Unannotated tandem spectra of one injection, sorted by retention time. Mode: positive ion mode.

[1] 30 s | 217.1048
157.0110: 1000
217.1046: 558
61.0111: 132
139.0003: 73
199.0037: 28
180.0269: 27
97.0076: 21

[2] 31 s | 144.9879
62.0189: 1000
79.0214: 619
114.9861: 566
134.9196: 419
123.9913: 405
61.0110: 81
90.9476: 74
116.9091: 58
63.9981: 46
105.9806: 40
72.9373: 38
71.9295: 35
137.9432: 29
115.9814: 28
108.0163: 26
70.9581: 24
135.9283: 24
108.9583: 23

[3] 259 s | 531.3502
531.3505: 1000
203.0527: 256
351.2869: 229
81.9094: 26

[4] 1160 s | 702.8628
226.9514: 1000
158.9641: 442
90.9766: 375
362.9289: 123
294.9397: 41
398.9212: 27

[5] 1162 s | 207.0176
115.9640: 1000
133.9746: 422
184.0015: 117
165.9908: 85
116.9718: 63
156.9906: 54
84.9597: 32
102.9562: 21

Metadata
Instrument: Q Exactive
Study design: A library of natural product samples arranged in multi-well plates was profiled by LC-MS/MS in positive mode on a Q Exactive for GNPS spectral library building. No treatment comparison is designed.
Preparation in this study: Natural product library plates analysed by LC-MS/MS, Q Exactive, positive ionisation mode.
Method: Q Exactive, positive mode
Material: natural product library plate
Project: NIH NPAC ACONN Natural Products - Q-Exactive - Positive
Keywords: Natural Products
MassIVE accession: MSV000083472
